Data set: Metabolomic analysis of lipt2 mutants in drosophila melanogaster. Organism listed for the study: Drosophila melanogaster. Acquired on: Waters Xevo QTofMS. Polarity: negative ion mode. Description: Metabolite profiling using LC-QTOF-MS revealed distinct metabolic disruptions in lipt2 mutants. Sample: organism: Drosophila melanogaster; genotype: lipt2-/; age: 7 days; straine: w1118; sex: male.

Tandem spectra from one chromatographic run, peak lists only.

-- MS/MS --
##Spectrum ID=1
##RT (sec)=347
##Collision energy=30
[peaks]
<peak mz="59.015" i="999"/>
<peak mz="108.901" i="360"/>
<peak mz="110.904" i="320"/>
<peak mz="217.005" i="320"/>
<peak mz="116.061" i="288"/>
<peak mz="92.924" i="280"/>
<peak mz="141.015" i="280"/>
<peak mz="127.001" i="240"/>
<peak mz="182.846" i="200"/>
<peak mz="134.892" i="198"/>
<peak mz="112.030" i="160"/>
<peak mz="120.930" i="160"/>
<peak mz="130.066" i="160"/>
<peak mz="132.949" i="160"/>

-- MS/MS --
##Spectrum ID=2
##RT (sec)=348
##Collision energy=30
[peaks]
<peak mz="59.015" i="999"/>
<peak mz="112.038" i="619"/>
<peak mz="141.013" i="523"/>
<peak mz="156.989" i="428"/>
<peak mz="108.903" i="333"/>
<peak mz="116.974" i="333"/>
<peak mz="92.924" i="285"/>
<peak mz="94.926" i="285"/>
<peak mz="126.993" i="285"/>
<peak mz="181.069" i="285"/>
<peak mz="216.998" i="279"/>
<peak mz="217.038" i="261"/>
<peak mz="110.899" i="243"/>
<peak mz="116.925" i="238"/>

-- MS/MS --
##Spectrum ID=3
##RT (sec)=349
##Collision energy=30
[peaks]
<peak mz="59.014" i="999"/>
<peak mz="108.897" i="384"/>
<peak mz="141.013" i="384"/>
<peak mz="216.998" i="346"/>
<peak mz="92.929" i="324"/>
<peak mz="94.929" i="307"/>
<peak mz="112.044" i="269"/>
<peak mz="116.968" i="269"/>
<peak mz="142.974" i="230"/>
<peak mz="160.860" i="192"/>
<peak mz="110.899" i="154"/>
<peak mz="156.988" i="154"/>
<peak mz="174.999" i="154"/>
<peak mz="197.035" i="154"/>

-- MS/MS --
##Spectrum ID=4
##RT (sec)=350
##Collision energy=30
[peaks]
<peak mz="59.015" i="999"/>
<peak mz="110.902" i="500"/>
<peak mz="141.019" i="500"/>
<peak mz="217.002" i="450"/>
<peak mz="118.924" i="400"/>
<peak mz="156.980" i="400"/>
<peak mz="94.927" i="366"/>
<peak mz="108.894" i="350"/>
<peak mz="72.938" i="300"/>
<peak mz="73.032" i="300"/>
<peak mz="116.932" i="300"/>
<peak mz="102.950" i="250"/>
<peak mz="112.036" i="246"/>
<peak mz="92.927" i="200"/>

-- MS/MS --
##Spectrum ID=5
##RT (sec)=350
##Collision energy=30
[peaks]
<peak mz="59.014" i="999"/>
<peak mz="216.998" i="527"/>
<peak mz="110.901" i="389"/>
<peak mz="156.985" i="348"/>
<peak mz="112.040" i="318"/>
<peak mz="141.015" i="301"/>
<peak mz="92.927" i="282"/>
<peak mz="73.029" i="212"/>
<peak mz="162.842" i="211"/>
<peak mz="118.935" i="201"/>
<peak mz="70.952" i="177"/>
<peak mz="68.053" i="151"/>
<peak mz="160.856" i="151"/>
<peak mz="94.931" i="141"/>

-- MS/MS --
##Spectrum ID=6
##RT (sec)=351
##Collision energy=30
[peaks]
<peak mz="59.014" i="999"/>
<peak mz="73.030" i="728"/>
<peak mz="112.040" i="485"/>
<peak mz="156.988" i="466"/>
<peak mz="94.926" i="437"/>
<peak mz="108.905" i="388"/>
<peak mz="141.019" i="388"/>
<peak mz="139.008" i="386"/>
<peak mz="92.919" i="340"/>
<peak mz="100.933" i="340"/>
<peak mz="217.018" i="291"/>
<peak mz="102.959" i="243"/>
<peak mz="110.899" i="243"/>
<peak mz="160.866" i="243"/>

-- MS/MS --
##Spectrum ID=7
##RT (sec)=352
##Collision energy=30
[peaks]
<peak mz="73.030" i="999"/>
<peak mz="59.014" i="679"/>
<peak mz="117.023" i="599"/>
<peak mz="156.983" i="519"/>
<peak mz="108.906" i="360"/>
<peak mz="141.011" i="280"/>
<peak mz="160.851" i="280"/>
<peak mz="112.038" i="274"/>
<peak mz="139.000" i="217"/>
<peak mz="92.925" i="200"/>
<peak mz="127.010" i="200"/>
<peak mz="217.015" i="200"/>
<peak mz="94.923" i="160"/>
<peak mz="100.938" i="160"/>

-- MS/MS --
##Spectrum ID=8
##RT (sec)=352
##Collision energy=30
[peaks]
<peak mz="73.030" i="999"/>
<peak mz="117.019" i="884"/>
<peak mz="59.014" i="435"/>
<peak mz="108.898" i="266"/>
<peak mz="154.970" i="246"/>
<peak mz="216.992" i="230"/>
<peak mz="112.035" i="205"/>
<peak mz="141.020" i="179"/>
<peak mz="156.991" i="179"/>
<peak mz="92.929" i="171"/>
<peak mz="99.010" i="154"/>
<peak mz="160.843" i="154"/>
<peak mz="110.903" i="128"/>
<peak mz="174.991" i="128"/>

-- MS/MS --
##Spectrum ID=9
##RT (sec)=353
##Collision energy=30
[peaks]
<peak mz="73.028" i="999"/>
<peak mz="117.020" i="845"/>
<peak mz="59.017" i="636"/>
<peak mz="108.898" i="294"/>
<peak mz="112.039" i="294"/>
<peak mz="154.972" i="264"/>
<peak mz="78.956" i="255"/>
<peak mz="138.998" i="235"/>
<peak mz="110.884" i="206"/>
<peak mz="156.985" i="206"/>
<peak mz="362.049" i="176"/>
<peak mz="384.028" i="176"/>
<peak mz="99.009" i="147"/>
<peak mz="211.005" i="147"/>

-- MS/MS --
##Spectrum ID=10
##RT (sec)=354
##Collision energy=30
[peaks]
<peak mz="73.029" i="999"/>
<peak mz="117.021" i="493"/>
<peak mz="59.015" i="246"/>
<peak mz="78.961" i="195"/>
<peak mz="362.052" i="169"/>
<peak mz="139.004" i="143"/>
<peak mz="92.927" i="130"/>
<peak mz="99.009" i="130"/>
<peak mz="141.015" i="130"/>
<peak mz="400.012" i="130"/>
<peak mz="112.042" i="117"/>
<peak mz="156.982" i="115"/>
<peak mz="108.897" i="104"/>
<peak mz="150.044" i="91"/>

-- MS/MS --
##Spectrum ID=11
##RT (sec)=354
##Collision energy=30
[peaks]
<peak mz="73.029" i="999"/>
<peak mz="117.017" i="745"/>
<peak mz="78.957" i="308"/>
<peak mz="154.977" i="259"/>
<peak mz="400.005" i="225"/>
<peak mz="59.013" i="210"/>
<peak mz="362.053" i="210"/>
<peak mz="99.006" i="162"/>
<peak mz="74.031" i="143"/>
<peak mz="139.004" i="130"/>
<peak mz="108.903" i="113"/>
<peak mz="384.047" i="113"/>
<peak mz="127.001" i="97"/>
<peak mz="141.011" i="81"/>

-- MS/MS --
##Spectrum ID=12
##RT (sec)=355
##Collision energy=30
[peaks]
<peak mz="73.029" i="999"/>
<peak mz="117.018" i="728"/>
<peak mz="78.960" i="344"/>
<peak mz="59.013" i="318"/>
<peak mz="400.007" i="271"/>
<peak mz="362.041" i="203"/>
<peak mz="112.039" i="152"/>
<peak mz="156.986" i="152"/>
<peak mz="154.976" i="135"/>
<peak mz="211.004" i="135"/>
<peak mz="92.929" i="119"/>
<peak mz="108.903" i="119"/>
<peak mz="216.997" i="119"/>
<peak mz="110.898" i="110"/>

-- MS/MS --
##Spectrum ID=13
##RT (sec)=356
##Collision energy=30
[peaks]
<peak mz="117.019" i="999"/>
<peak mz="73.030" i="882"/>
<peak mz="59.017" i="464"/>
<peak mz="78.962" i="323"/>
<peak mz="400.003" i="242"/>
<peak mz="138.995" i="182"/>
<peak mz="154.974" i="141"/>
<peak mz="92.928" i="136"/>
<peak mz="110.900" i="121"/>
<peak mz="150.036" i="121"/>
<peak mz="210.989" i="121"/>
<peak mz="216.995" i="121"/>
<peak mz="362.058" i="121"/>
<peak mz="74.030" i="101"/>

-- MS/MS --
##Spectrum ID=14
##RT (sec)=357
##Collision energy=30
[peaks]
<peak mz="73.029" i="999"/>
<peak mz="117.019" i="541"/>
<peak mz="78.962" i="485"/>
<peak mz="59.013" i="442"/>
<peak mz="139.006" i="221"/>
<peak mz="154.971" i="221"/>
<peak mz="94.924" i="177"/>
<peak mz="96.970" i="177"/>
<peak mz="108.905" i="177"/>
<peak mz="156.985" i="158"/>
<peak mz="92.929" i="155"/>
<peak mz="362.064" i="155"/>
<peak mz="99.010" i="133"/>
<peak mz="160.840" i="133"/>

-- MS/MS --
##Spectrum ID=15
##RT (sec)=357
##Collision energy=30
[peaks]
<peak mz="73.028" i="999"/>
<peak mz="117.019" i="668"/>
<peak mz="78.963" i="488"/>
<peak mz="59.013" i="418"/>
<peak mz="135.028" i="232"/>
<peak mz="96.965" i="186"/>
<peak mz="108.906" i="186"/>
<peak mz="112.039" i="163"/>
<peak mz="211.000" i="163"/>
<peak mz="217.003" i="163"/>
<peak mz="141.019" i="154"/>
<peak mz="154.974" i="139"/>
<peak mz="156.984" i="139"/>
<peak mz="150.974" i="116"/>

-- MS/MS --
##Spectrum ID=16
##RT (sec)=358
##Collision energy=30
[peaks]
<peak mz="59.012" i="999"/>
<peak mz="73.030" i="907"/>
<peak mz="78.959" i="835"/>
<peak mz="96.967" i="580"/>
<peak mz="347.046" i="562"/>
<peak mz="384.992" i="544"/>
<peak mz="117.017" i="483"/>
<peak mz="135.026" i="435"/>
<peak mz="216.999" i="327"/>
<peak mz="110.899" i="290"/>
<peak mz="141.014" i="290"/>
<peak mz="156.982" i="254"/>
<peak mz="108.903" i="228"/>
<peak mz="267.076" i="218"/>

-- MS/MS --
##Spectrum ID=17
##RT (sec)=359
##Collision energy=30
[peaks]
<peak mz="78.958" i="999"/>
<peak mz="384.997" i="696"/>
<peak mz="96.969" i="636"/>
<peak mz="347.040" i="605"/>
<peak mz="59.015" i="554"/>
<peak mz="135.030" i="484"/>
<peak mz="112.040" i="394"/>
<peak mz="92.925" i="333"/>
<peak mz="211.001" i="333"/>
<peak mz="141.012" i="272"/>
<peak mz="73.028" i="242"/>
<peak mz="117.020" i="242"/>
<peak mz="156.988" i="242"/>
<peak mz="138.982" i="209"/>

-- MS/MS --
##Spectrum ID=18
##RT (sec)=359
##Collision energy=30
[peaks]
<peak mz="78.959" i="999"/>
<peak mz="347.043" i="666"/>
<peak mz="96.967" i="600"/>
<peak mz="384.994" i="472"/>
<peak mz="59.012" i="444"/>
<peak mz="135.030" i="367"/>
<peak mz="210.997" i="333"/>
<peak mz="94.929" i="305"/>
<peak mz="108.902" i="305"/>
<peak mz="112.040" i="305"/>
<peak mz="73.030" i="278"/>
<peak mz="216.995" i="278"/>
<peak mz="369.014" i="201"/>
<peak mz="267.074" i="194"/>

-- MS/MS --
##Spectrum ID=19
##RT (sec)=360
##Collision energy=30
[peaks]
<peak mz="78.961" i="999"/>
<peak mz="59.016" i="599"/>
<peak mz="347.043" i="563"/>
<peak mz="96.968" i="384"/>
<peak mz="135.030" i="384"/>
<peak mz="384.994" i="353"/>
<peak mz="369.015" i="230"/>
<peak mz="112.040" i="224"/>
<peak mz="141.013" i="205"/>
<peak mz="92.928" i="199"/>
<peak mz="73.029" i="154"/>
<peak mz="94.925" i="128"/>
<peak mz="100.936" i="128"/>
<peak mz="110.897" i="128"/>

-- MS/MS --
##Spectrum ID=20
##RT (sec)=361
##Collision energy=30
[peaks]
<peak mz="78.958" i="999"/>
<peak mz="347.035" i="833"/>
<peak mz="59.017" i="733"/>
<peak mz="96.967" i="599"/>
<peak mz="135.029" i="599"/>
<peak mz="384.999" i="566"/>
<peak mz="112.039" i="433"/>
<peak mz="211.009" i="266"/>
<peak mz="369.015" i="233"/>
<peak mz="94.930" i="200"/>
<peak mz="216.995" i="200"/>
<peak mz="73.033" i="166"/>
<peak mz="116.982" i="166"/>
<peak mz="150.978" i="166"/>

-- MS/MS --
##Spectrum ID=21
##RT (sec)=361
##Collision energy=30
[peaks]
<peak mz="78.959" i="999"/>
<peak mz="59.014" i="852"/>
<peak mz="96.968" i="714"/>
<peak mz="141.012" i="523"/>
<peak mz="135.026" i="500"/>
<peak mz="347.029" i="500"/>
<peak mz="384.996" i="500"/>
<peak mz="112.043" i="454"/>
<peak mz="92.931" i="409"/>
<peak mz="211.001" i="363"/>
<peak mz="217.004" i="363"/>
<peak mz="126.995" i="318"/>
<peak mz="108.900" i="227"/>
<peak mz="116.927" i="227"/>

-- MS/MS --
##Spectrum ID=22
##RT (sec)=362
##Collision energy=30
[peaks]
<peak mz="59.017" i="999"/>
<peak mz="78.959" i="999"/>
<peak mz="384.979" i="749"/>
<peak mz="156.984" i="649"/>
<peak mz="141.018" i="599"/>
<peak mz="96.969" i="450"/>
<peak mz="112.042" i="450"/>
<peak mz="162.832" i="450"/>
<peak mz="216.997" i="406"/>
<peak mz="347.036" i="400"/>
<peak mz="92.929" i="372"/>
<peak mz="135.031" i="258"/>
<peak mz="68.047" i="250"/>
<peak mz="174.983" i="250"/>

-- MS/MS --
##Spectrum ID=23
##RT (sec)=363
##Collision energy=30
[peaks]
<peak mz="59.014" i="999"/>
<peak mz="112.042" i="599"/>
<peak mz="78.960" i="573"/>
<peak mz="217.006" i="400"/>
<peak mz="156.987" i="360"/>
<peak mz="92.925" i="280"/>
<peak mz="72.948" i="240"/>
<peak mz="96.966" i="240"/>
<peak mz="100.927" i="240"/>
<peak mz="110.895" i="240"/>
<peak mz="384.997" i="240"/>
<peak mz="108.900" i="200"/>
<peak mz="118.920" i="200"/>
<peak mz="132.943" i="200"/>

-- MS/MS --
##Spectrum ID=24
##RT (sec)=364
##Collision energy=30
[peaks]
<peak mz="59.014" i="999"/>
<peak mz="112.038" i="777"/>
<peak mz="108.905" i="370"/>
<peak mz="141.021" i="369"/>
<peak mz="92.927" i="333"/>
<peak mz="110.896" i="259"/>
<peak mz="100.936" i="238"/>
<peak mz="347.052" i="222"/>
<peak mz="116.964" i="210"/>
<peak mz="70.946" i="185"/>
<peak mz="217.003" i="185"/>
<peak mz="234.069" i="185"/>
<peak mz="173.008" i="169"/>
<peak mz="135.025" i="160"/>

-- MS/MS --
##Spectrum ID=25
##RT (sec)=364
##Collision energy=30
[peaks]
<peak mz="59.015" i="999"/>
<peak mz="162.037" i="391"/>
<peak mz="141.018" i="351"/>
<peak mz="216.998" i="337"/>
<peak mz="112.044" i="306"/>
<peak mz="72.943" i="300"/>
<peak mz="108.893" i="296"/>
<peak mz="110.893" i="262"/>
<peak mz="384.999" i="262"/>
<peak mz="156.984" i="256"/>
<peak mz="234.068" i="235"/>
<peak mz="162.833" i="224"/>
<peak mz="78.955" i="212"/>
<peak mz="71.012" i="187"/>

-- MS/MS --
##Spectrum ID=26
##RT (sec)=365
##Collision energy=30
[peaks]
<peak mz="234.060" i="999"/>
<peak mz="59.016" i="593"/>
<peak mz="112.039" i="406"/>
<peak mz="141.015" i="406"/>
<peak mz="162.038" i="375"/>
<peak mz="217.003" i="341"/>
<peak mz="110.901" i="328"/>
<peak mz="191.046" i="312"/>
<peak mz="236.081" i="312"/>
<peak mz="108.902" i="250"/>
<peak mz="237.078" i="250"/>
<peak mz="119.035" i="185"/>
<peak mz="126.993" i="156"/>
<peak mz="78.960" i="156"/>

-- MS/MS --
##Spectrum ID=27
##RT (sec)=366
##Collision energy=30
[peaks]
<peak mz="234.061" i="999"/>
<peak mz="162.045" i="523"/>
<peak mz="236.071" i="428"/>
<peak mz="191.043" i="404"/>
<peak mz="59.015" i="358"/>
<peak mz="112.045" i="333"/>
<peak mz="164.050" i="214"/>
<peak mz="108.905" i="190"/>
<peak mz="141.008" i="185"/>
<peak mz="92.931" i="166"/>
<peak mz="156.993" i="143"/>
<peak mz="110.903" i="119"/>
<peak mz="119.039" i="110"/>
<peak mz="100.933" i="95"/>

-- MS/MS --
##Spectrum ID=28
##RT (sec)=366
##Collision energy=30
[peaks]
<peak mz="234.062" i="999"/>
<peak mz="162.041" i="591"/>
<peak mz="59.014" i="468"/>
<peak mz="236.078" i="461"/>
<peak mz="141.012" i="351"/>
<peak mz="191.046" i="330"/>
<peak mz="112.037" i="308"/>
<peak mz="119.032" i="215"/>
<peak mz="108.898" i="198"/>
<peak mz="92.925" i="154"/>
<peak mz="94.925" i="154"/>
<peak mz="192.048" i="154"/>
<peak mz="118.916" i="132"/>
<peak mz="127.007" i="132"/>

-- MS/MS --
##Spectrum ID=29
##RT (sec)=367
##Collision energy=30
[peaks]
<peak mz="234.061" i="999"/>
<peak mz="236.079" i="549"/>
<peak mz="191.046" i="507"/>
<peak mz="162.036" i="487"/>
<peak mz="59.015" i="486"/>
<peak mz="164.054" i="275"/>
<peak mz="112.043" i="230"/>
<peak mz="141.012" i="190"/>
<peak mz="216.999" i="190"/>
<peak mz="119.033" i="127"/>
<peak mz="132.948" i="127"/>
<peak mz="156.988" i="127"/>
<peak mz="108.903" i="106"/>
<peak mz="126.998" i="106"/>

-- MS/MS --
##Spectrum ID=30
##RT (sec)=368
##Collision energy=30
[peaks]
<peak mz="234.061" i="999"/>
<peak mz="236.080" i="539"/>
<peak mz="162.046" i="475"/>
<peak mz="59.014" i="424"/>
<peak mz="191.044" i="356"/>
<peak mz="112.036" i="254"/>
<peak mz="119.033" i="180"/>
<peak mz="141.019" i="153"/>
<peak mz="108.908" i="136"/>
<peak mz="217.005" i="136"/>
<peak mz="235.068" i="136"/>
<peak mz="110.895" i="102"/>
<peak mz="70.946" i="85"/>
<peak mz="92.928" i="85"/>
